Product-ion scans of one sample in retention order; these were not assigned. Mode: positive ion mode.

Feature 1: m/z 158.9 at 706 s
S (> 30 %): 64.0,79.0. M (10–30 %): 61.0. W (≤ 10 %): 57.9,58.1,62.0,63.0,81.0,119.9,135.9.

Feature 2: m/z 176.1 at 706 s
S (> 30 %): 79.0,101.0,135.0. M (10–30 %): 56.9,57.9,72.9,101.9,120.1,130.1,132.1.

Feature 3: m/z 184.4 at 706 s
S (> 30 %): 174.0. M (10–30 %): 79.0,103.0,108.0,119.0,131.0,175.0. W (≤ 10 %): 85.0,102.9,179.0.

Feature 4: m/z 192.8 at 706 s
S (> 30 %): 100.1. M (10–30 %): 56.0,70.1,114.1,118.9,152.0,190.0. W (≤ 10 %): 72.9,100.9,175.0.

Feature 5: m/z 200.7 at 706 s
S (> 30 %): 57.9,100.1,101.1,119.9,120.9,135.9,197.1,198.1. M (10–30 %): 137.9,164.0.

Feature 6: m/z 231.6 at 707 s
S (> 30 %): 70.1,72.1,86.1,116.1. M (10–30 %): 55.1. W (≤ 10 %): 117.1.

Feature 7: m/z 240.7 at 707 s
S (> 30 %): 120.1. M (10–30 %): 132.1,149.0,164.0,166.1. W (≤ 10 %): 103.1,121.1,130.1,196.1,218.0.

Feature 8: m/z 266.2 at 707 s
S (> 30 %): 101.9,117.0,118.9,133.9,134.9,181.0,196.1. M (10–30 %): 137.0,197.0,250.0.

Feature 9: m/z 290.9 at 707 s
S (> 30 %): 120.1,166.1. M (10–30 %): 84.0,118.9,132.1,133.9,196.1,218.0,231.1,276.1.

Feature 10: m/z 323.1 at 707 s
S (> 30 %): 116.1,120.1,166.1,196.1,234.0,252.0. M (10–30 %): 152.9,164.0,218.0,250.0.

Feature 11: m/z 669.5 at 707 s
S (> 30 %): 196.1,234.0. M (10–30 %): 116.1,218.0,229.2,391.1,413.1,429.1,445.0. W (≤ 10 %): 447.0.

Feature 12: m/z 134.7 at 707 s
S (> 30 %): 51.0,51.5,59.0,63.0,75.0,82.5,83.0,83.5. M (10–30 %): 74.5,75.5.

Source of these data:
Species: Brachypodium distachyon
Acquired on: TripleTOF 6600
Preparation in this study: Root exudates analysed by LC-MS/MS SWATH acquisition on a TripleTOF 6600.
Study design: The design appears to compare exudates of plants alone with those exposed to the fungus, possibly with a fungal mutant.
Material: root exudate
Method: LC-MS/MS SWATH, TripleTOF 6600
Title: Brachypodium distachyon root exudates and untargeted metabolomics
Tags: Untargeted metabolomics
MassIVE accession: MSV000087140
